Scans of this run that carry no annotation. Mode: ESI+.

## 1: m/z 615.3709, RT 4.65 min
89.0624 3.8
133.0886 4.3
202.0877 6.9
313.1604 8.3
321.1642 8.9
325.1609 10.3
343.1729 3.9
365.1556 100.0
366.1600 24.6
367.1643 5.2
489.2317 3.1
490.2415 18.1
491.2452 5.2
613.3134 49.4

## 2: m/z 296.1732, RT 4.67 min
110.0653 44.3
124.0807 100.0
125.0874 36.3
136.0805 28.4
164.0775 31.2
180.1082 11.0
211.1308 37.9
212.1380 14.0
225.1489 21.2
270.1499 10.7
271.1545 12.2
283.1549 14.6
285.1713 43.9
286.1728 9.1

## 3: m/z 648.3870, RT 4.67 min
87.0476 3.6
89.0635 15.7
102.0719 6.8
124.0862 5.4
133.0915 29.7
144.0827 4.3
146.0988 2.4
155.1046 2.1
166.0968 3.8
177.1188 11.4
221.1456 3.0
645.3757 5.1
645.8776 3.6
648.3859 100.0

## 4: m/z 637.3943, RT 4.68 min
89.0635 85.6
123.0460 19.8
133.0914 100.0
137.0625 14.5
144.0815 36.5
166.0959 24.8
177.1192 42.8
209.0895 14.3
265.1764 13.0
329.1696 13.1
387.1418 34.3
591.3389 13.5
634.3765 16.2
635.3134 23.7

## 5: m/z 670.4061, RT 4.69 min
89.0643 4.3
133.0923 8.0
134.0946 0.9
144.0836 3.9
166.0974 1.7
177.1218 6.2
188.1112 1.4
209.0878 1.0
210.1276 0.9
221.1487 1.1
667.3943 3.2
667.9031 1.8
668.3908 1.2
670.4058 100.0

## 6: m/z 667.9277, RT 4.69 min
89.0645 48.0
102.0723 7.3
124.0871 11.0
133.0926 100.0
144.0837 32.0
155.1060 8.4
166.0968 33.4
177.1211 46.7
188.1109 10.3
209.0882 7.7
221.1494 20.6
309.2032 7.0
385.2024 7.3
391.2133 7.1

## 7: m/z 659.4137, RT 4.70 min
80.0591 11.0
87.0485 10.7
89.0644 33.8
123.0485 7.9
133.0922 100.0
134.0963 8.2
137.0626 10.2
144.0848 10.1
166.0972 15.1
177.1205 26.7
180.1105 7.6
209.0900 16.7
221.1504 10.8
346.1642 11.2

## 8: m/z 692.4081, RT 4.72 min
87.0470 1.4
89.0624 4.3
133.0908 6.5
144.0806 4.2
166.0951 3.6
177.1172 3.9
188.1082 1.6
221.1453 1.6
255.1287 1.7
267.1260 1.1
689.3983 3.6
689.8979 1.7
690.3992 1.5
692.4083 100.0

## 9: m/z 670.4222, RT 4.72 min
89.0628 45.9
102.0706 38.9
123.0452 11.2
133.0900 100.0
144.0827 12.1
155.1017 15.0
177.1166 38.4
188.1058 9.9
209.0842 23.3
221.1437 11.0
353.1622 9.7
357.1597 9.9
379.1745 10.3
667.3913 11.3

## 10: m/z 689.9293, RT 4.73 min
89.0625 53.4
102.0705 23.8
124.0842 21.1
133.0896 100.0
144.0813 17.9
146.0988 12.1
155.1024 13.7
166.0948 24.2
177.1159 39.1
181.0885 11.1
188.1066 15.9
209.0851 17.4
221.1388 13.4
255.1284 15.2

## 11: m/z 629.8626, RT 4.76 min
89.0624 57.6
102.0696 28.1
123.0447 13.4
124.0829 21.0
133.0882 100.0
144.0792 14.0
145.0526 61.9
177.1151 42.5
181.0842 14.8
349.1889 11.8
437.2433 15.4
481.2672 18.5
525.2956 20.5
569.3251 28.4

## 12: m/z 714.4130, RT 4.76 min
89.0609 13.7
123.0444 7.3
124.0831 5.3
133.0888 20.3
169.0879 4.3
177.1151 9.6
209.0822 7.4
211.0998 6.0
223.0921 4.3
271.1197 6.0
397.1955 5.2
481.2654 5.2
711.3469 7.3
714.4129 100.0

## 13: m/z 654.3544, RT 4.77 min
89.0617 6.7
123.0439 2.3
133.0883 8.5
144.0789 6.5
145.0519 15.9
146.0575 1.8
177.1154 5.7
209.0812 2.7
233.1077 2.5
277.1359 1.9
391.1647 1.9
604.3439 3.2
604.8432 2.7
654.3542 100.0

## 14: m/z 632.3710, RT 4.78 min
89.0614 66.9
124.0824 29.2
133.0883 70.3
137.0598 15.1
145.0529 100.0
177.1161 43.9
197.0813 24.6
209.0837 18.3
393.2224 24.1
437.2406 19.0
481.2679 37.8
525.2906 20.2
569.3203 25.8
613.3526 32.3

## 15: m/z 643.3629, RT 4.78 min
89.0617 75.8
123.0451 23.5
124.0815 19.2
133.0882 89.2
145.0526 100.0
166.0923 17.4
177.1139 25.0
209.0822 19.8
223.0995 20.9
391.1732 20.5
437.2430 19.2
525.2966 16.4
569.3256 23.9
613.3464 20.8

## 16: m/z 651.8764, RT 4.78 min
89.0612 33.4
133.0880 96.4
144.0791 18.4
145.0522 92.6
146.0545 17.8
166.0904 16.9
177.1159 31.1
197.0833 19.5
233.1062 20.4
525.2958 17.9
569.3184 17.3
613.3509 16.4
650.0329 78.5
650.3657 100.0

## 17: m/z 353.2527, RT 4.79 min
123.0825 15.6
139.0107 10.8
145.1031 8.3
147.1230 12.2
157.1034 8.0
197.1340 7.6
209.0811 7.8
223.0976 10.6
225.1660 11.0
237.1662 7.8
241.1647 8.0
293.1744 9.1
351.2199 100.0
353.2480 13.8

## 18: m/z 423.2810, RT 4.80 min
159.1195 22.9
169.0879 41.4
197.1335 23.9
223.1518 19.2
243.1418 29.2
251.1819 29.0
253.2005 25.2
333.2246 23.0
351.2344 100.0
352.2437 25.1
369.2485 64.2
370.2505 19.6
387.2578 38.4
405.2705 34.8

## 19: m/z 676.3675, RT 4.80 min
89.0620 4.7
123.0439 3.1
133.0886 10.0
144.0802 4.2
145.0511 12.4
146.0542 2.3
177.1135 3.2
197.0820 2.8
209.0819 4.0
341.1653 3.0
391.1685 3.2
525.3003 3.3
626.3632 2.9
676.3679 100.0

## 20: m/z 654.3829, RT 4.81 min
80.0563 24.8
89.0619 46.3
102.0694 39.8
124.0833 18.3
133.0881 100.0
134.0938 19.1
145.0530 70.5
146.0970 17.9
155.1015 30.3
177.1153 60.2
180.1055 19.8
209.0796 19.5
237.1152 22.8
569.3206 21.2

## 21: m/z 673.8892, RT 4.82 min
87.0454 14.9
89.0617 57.9
99.0467 13.8
113.0612 16.4
124.0843 16.7
133.0882 54.2
145.0512 100.0
146.0960 16.6
155.1006 16.7
177.1152 39.1
197.0810 17.1
209.0833 20.8
329.1660 14.4
569.3260 22.0

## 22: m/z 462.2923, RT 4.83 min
183.1210 7.3
185.1346 6.9
199.1521 8.3
209.1364 100.0
210.1390 18.5
227.1458 8.3
251.1827 7.5
253.1979 6.3
333.2271 25.0
351.2366 13.5
352.2426 6.6
408.2593 7.7
416.2866 18.6
426.2715 11.1

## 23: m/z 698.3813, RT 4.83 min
89.0612 5.9
123.0444 5.6
133.0879 9.5
144.0815 3.3
145.0525 8.2
177.1161 5.8
181.0870 3.9
211.0957 3.1
391.1676 4.3
397.1912 3.0
552.2378 3.5
648.3660 2.9
695.3564 2.9
698.3822 100.0

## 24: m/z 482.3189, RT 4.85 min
158.0840 13.8
183.1208 15.6
209.1369 22.9
211.1517 19.7
225.1685 14.8
227.1468 33.9
253.1620 21.6
253.1997 26.7
317.2316 26.9
335.2436 100.0
336.2459 37.2
410.2773 40.3
411.2787 14.4
428.2882 18.9

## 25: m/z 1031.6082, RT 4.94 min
337.2574 10.2
462.2751 100.0
463.2783 28.3
464.2780 9.3
480.2852 40.5
481.2885 12.5
482.2869 3.5
498.2966 27.5
499.3016 7.7
516.3071 8.9
517.3088 2.5
554.2557 4.3
560.2712 2.8
1031.6071 4.7

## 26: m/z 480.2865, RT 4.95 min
123.0436 23.4
126.0234 22.0
159.1201 18.0
163.0751 17.6
223.0975 18.6
227.1493 35.0
227.1848 18.7
319.2480 19.1
331.1710 30.5
337.2599 41.0
353.2553 18.0
358.1595 50.8
359.1677 100.0
462.2722 40.1

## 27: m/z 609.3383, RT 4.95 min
124.0779 4.8
137.0609 1.7
164.0736 2.5
180.1053 100.0
181.1085 12.5
182.0846 3.6
287.1440 3.3
301.1633 1.4
303.1749 44.2
304.1796 11.0
317.1534 3.2
347.1658 2.1
484.2527 7.1
485.2545 1.5

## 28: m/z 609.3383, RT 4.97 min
123.0430 2.2
124.0784 8.1
164.0736 1.9
180.1053 100.0
181.1073 13.9
182.0849 3.9
287.1434 2.7
303.1759 47.0
304.1778 8.3
317.1551 3.3
369.1959 2.0
484.2522 6.4
485.2602 2.5
607.3372 1.7

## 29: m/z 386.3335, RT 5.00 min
69.0722 1.0
107.0876 1.0
123.0447 2.0
123.0820 1.1
147.1189 1.0
157.0199 1.2
161.1340 1.0
177.0918 1.1
198.1899 1.6
199.1948 1.0
216.1993 12.8
217.2044 1.8
369.2458 1.0
386.3335 100.0

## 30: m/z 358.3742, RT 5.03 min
107.0873 2.1
109.0675 1.8
111.0836 2.0
113.0605 2.0
115.0760 2.8
123.0829 3.8
135.1209 2.1
137.0967 3.3
145.1057 2.1
181.0858 2.1
184.2104 2.8
189.0441 1.9
202.2208 10.3
358.3741 100.0

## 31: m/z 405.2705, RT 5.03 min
105.0725 15.8
145.1024 25.7
159.1184 15.2
171.1189 18.4
209.1381 15.8
213.1302 18.5
323.2466 21.7
333.2252 23.4
341.2531 18.5
351.2390 40.5
369.2507 100.0
370.2541 16.3
371.2647 29.9
387.2644 24.1

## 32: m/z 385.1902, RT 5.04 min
105.0730 40.9
119.0881 43.1
123.0438 75.8
159.1198 66.4
183.0661 41.3
197.1380 44.0
199.1485 64.4
209.1379 81.1
216.1993 72.9
247.1725 69.2
255.1249 64.8
351.2371 100.0
369.2450 47.0
371.2669 58.9

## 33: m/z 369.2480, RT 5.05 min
107.0886 42.4
123.0419 30.6
123.0834 25.5
157.1061 41.3
159.1207 31.8
171.1187 35.9
185.1330 25.2
197.1336 32.1
202.2211 96.3
209.0827 43.3
216.1987 100.0
225.1671 29.5
351.2357 35.7
369.2473 62.2

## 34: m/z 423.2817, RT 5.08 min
169.1057 28.5
199.1535 7.2
211.1516 21.6
225.1320 7.6
243.1428 15.0
323.2412 33.8
324.2454 7.9
333.2249 9.8
341.2586 8.6
351.2370 100.0
352.2414 19.6
369.2485 26.7
370.2520 12.2
421.2291 7.9

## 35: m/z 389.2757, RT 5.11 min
119.0877 14.3
133.1032 15.8
145.1036 17.8
159.1197 25.3
199.1517 18.1
211.1516 20.5
227.1474 27.0
229.1617 20.1
245.1586 20.1
317.2315 18.1
335.2430 50.9
353.2539 100.0
354.2575 21.4
371.2647 56.1

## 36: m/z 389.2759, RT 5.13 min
133.1034 20.5
145.1033 25.0
157.1049 22.8
159.1194 39.5
173.1349 20.7
185.1360 22.1
197.1362 24.0
199.1516 24.7
211.1519 28.2
227.1479 27.7
229.1621 25.7
335.2425 49.1
353.2539 100.0
371.2643 55.0

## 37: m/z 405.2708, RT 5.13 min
145.1044 18.7
159.1196 26.6
185.1361 19.8
195.1201 28.8
197.1360 26.0
211.1517 32.0
223.1519 17.7
243.1417 20.8
305.2320 69.1
323.2430 51.6
333.2262 26.0
351.2375 100.0
353.2521 19.5
369.2484 59.2

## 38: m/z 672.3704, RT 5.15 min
158.0841 6.2
159.1211 4.8
199.1517 5.9
209.0824 7.6
209.1373 12.4
213.1667 5.9
227.1473 15.9
319.2491 21.9
320.2478 5.6
337.2585 61.8
338.2621 20.3
412.2919 100.0
413.2955 30.2
430.3037 6.0

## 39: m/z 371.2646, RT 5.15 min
119.0872 43.9
133.1044 45.7
145.1037 53.6
147.1196 63.5
159.1192 51.9
185.1346 42.1
199.1512 42.9
211.1517 41.3
213.1677 40.1
247.1728 58.5
253.1993 44.1
261.1895 39.2
353.2563 47.4
355.2690 100.0

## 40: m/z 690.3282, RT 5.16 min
123.0435 6.9
126.0249 15.4
197.0830 7.0
208.0677 9.9
209.1375 8.8
227.1480 16.0
227.1845 6.0
319.2475 23.3
337.2590 62.8
338.2637 18.7
462.2757 100.0
463.2798 36.0
464.2758 8.6
470.3018 8.8

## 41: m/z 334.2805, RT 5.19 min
91.0564 62.2
92.0593 3.6
242.2158 96.7
243.2195 10.2
244.2244 1.2
334.2800 100.0

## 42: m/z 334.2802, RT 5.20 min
91.0563 88.5
92.0600 5.8
123.0839 1.5
242.2157 100.0
243.2197 12.6
244.2210 1.6
334.2796 86.2

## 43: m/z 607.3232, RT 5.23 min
148.0782 28.0
166.0895 100.0
167.0927 13.3
180.1053 37.9
273.1653 19.6
287.1454 9.8
291.1757 32.0
292.1781 5.3
299.1458 7.1
303.1766 16.2
305.1547 6.9
452.2277 4.7
480.2226 8.3
482.2363 7.0

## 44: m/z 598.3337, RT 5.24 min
158.0838 15.3
181.0871 12.0
209.0827 26.8
209.1348 11.6
227.1487 18.7
299.1494 13.0
319.2483 29.2
323.1493 12.4
337.2592 72.9
338.2671 14.9
341.1582 12.4
412.2923 100.0
413.2972 32.0
595.3476 11.1

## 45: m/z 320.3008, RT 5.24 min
91.0558 52.8
92.0624 5.8
119.0854 10.9
123.0825 14.6
163.0768 6.8
165.0977 5.8
180.1056 6.8
193.0504 6.0
203.1080 5.8
207.0721 6.7
228.2375 61.0
229.2414 7.4
261.1211 7.6
320.3001 100.0

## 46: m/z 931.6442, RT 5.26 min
319.2492 4.1
337.2602 19.6
338.2632 4.7
412.2935 100.0
413.2969 29.7
414.3001 4.7
430.3043 65.6
431.3077 20.1
432.3105 3.0
448.3152 25.3
449.3183 7.8
466.3258 31.3
467.3292 9.3
468.3316 1.4

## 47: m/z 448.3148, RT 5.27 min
158.0845 33.4
159.1198 23.9
199.1524 29.4
209.1368 47.4
211.1518 18.9
213.1688 38.9
227.1474 44.6
227.1845 25.6
319.2489 72.9
320.2524 21.0
337.2594 100.0
338.2619 28.9
412.2922 98.7
413.2965 24.8

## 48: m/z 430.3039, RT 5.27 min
157.1050 25.2
158.0846 40.5
159.1199 28.9
199.1522 49.9
209.1371 58.1
211.1522 28.8
213.1680 45.8
227.1481 50.0
227.1836 24.2
319.2485 67.0
337.2599 100.0
338.2629 26.7
412.2925 95.6
413.2973 22.4

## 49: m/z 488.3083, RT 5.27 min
209.1367 1.8
227.1475 1.8
319.2490 2.6
337.2601 5.5
338.2618 2.1
412.2924 9.2
413.2769 9.3
414.2826 2.7
456.2587 1.5
470.2977 7.9
471.2999 2.9
474.2702 2.5
486.2632 4.6
488.3081 100.0

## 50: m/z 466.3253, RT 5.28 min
158.0845 24.8
159.1203 14.2
199.1523 24.5
209.1369 34.9
211.1523 14.8
213.1682 27.3
227.1476 36.6
227.1841 17.7
319.2486 48.7
320.2518 14.2
337.2595 87.2
338.2627 24.5
412.2926 100.0
413.2960 28.8

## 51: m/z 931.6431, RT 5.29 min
227.1480 1.7
319.2489 4.8
337.2598 21.0
338.2633 4.3
412.2930 100.0
413.2961 27.8
414.3007 3.9
430.3035 64.5
431.3071 17.5
432.3090 2.7
448.3144 22.5
449.3180 7.0
466.3248 26.2
467.3284 8.3

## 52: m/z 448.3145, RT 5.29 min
133.1045 22.3
157.1044 21.2
158.0835 37.8
159.1210 20.5
199.1520 33.1
209.1364 41.2
211.1510 19.2
213.1687 38.7
225.1682 19.4
227.1476 44.8
227.1838 23.2
319.2479 53.3
337.2596 100.0
412.2935 95.2

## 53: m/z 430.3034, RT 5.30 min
145.1045 34.3
158.0837 50.3
159.1194 38.7
185.1368 32.1
199.1521 49.4
209.1373 68.4
213.1667 42.0
227.1473 57.9
227.1827 36.6
319.2477 74.9
337.2586 100.0
338.2636 37.4
412.2933 71.8
430.2999 49.0

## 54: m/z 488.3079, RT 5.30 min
97.0661 1.3
123.0437 1.6
165.0951 2.1
197.0807 1.7
209.0820 2.1
319.2492 1.9
337.2607 2.5
412.2914 3.2
413.2737 10.9
414.2835 2.4
470.2964 8.2
471.3006 3.6
486.2740 1.3
488.3074 100.0

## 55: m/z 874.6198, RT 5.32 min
137.0592 6.7
195.1033 6.5
319.2500 6.6
337.2607 30.7
412.2937 100.0
413.2957 33.5
430.3045 76.9
431.3080 19.8
447.2797 14.5
448.3152 22.2
449.3132 6.2
464.2933 12.7
466.3284 22.1
467.3278 6.2

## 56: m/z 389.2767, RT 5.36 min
133.1044 22.7
145.1045 24.0
157.1047 26.1
159.1207 21.1
197.1367 26.4
209.1369 23.0
227.1478 30.2
235.1535 21.9
245.1590 25.5
317.2332 33.9
335.2440 80.9
353.2552 100.0
354.2588 21.4
371.2662 27.6

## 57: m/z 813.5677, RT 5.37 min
245.1591 9.9
253.1640 3.8
271.1753 16.4
272.1784 3.5
317.2336 6.7
335.2447 29.9
336.2480 7.9
353.2556 100.0
354.2589 28.5
355.2654 5.4
371.2664 46.5
372.2695 13.3
389.2773 40.8
390.2806 11.8

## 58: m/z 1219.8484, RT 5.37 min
271.1755 6.3
335.2445 15.6
353.2557 86.2
354.2589 20.9
371.2665 44.8
372.2700 11.6
389.2774 100.0
390.2808 26.3
407.2879 16.0
408.2926 4.5
795.5573 6.0
813.5681 28.2
814.5712 15.6
815.5757 4.7

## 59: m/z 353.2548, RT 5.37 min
143.0889 93.3
145.1042 84.2
157.1046 68.0
169.1049 52.4
183.1206 64.3
185.1360 52.5
209.1372 70.9
225.1689 60.5
235.1535 100.0
245.1588 58.2
253.1642 59.8
271.1755 47.3
297.1915 64.8
353.2553 49.4

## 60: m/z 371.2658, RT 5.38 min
145.1044 25.8
157.1048 31.0
159.1206 27.7
169.1052 23.1
183.1210 23.4
197.1369 46.6
199.1519 23.3
211.1525 32.3
227.1483 26.2
317.2335 25.4
335.2439 76.3
353.2548 100.0
354.2588 21.2
371.2664 41.7

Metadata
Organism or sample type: Homo sapiens
Mass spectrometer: maXis
Sample: method: C18 RP-UHPLC, positive ESI, Bruker maXis Impact HD; material: feces (swab extract); extract: 90% ethanol, resuspended in 50% methanol
Project: feeding study
Keywords: human, fecal, swab wash test
Accession: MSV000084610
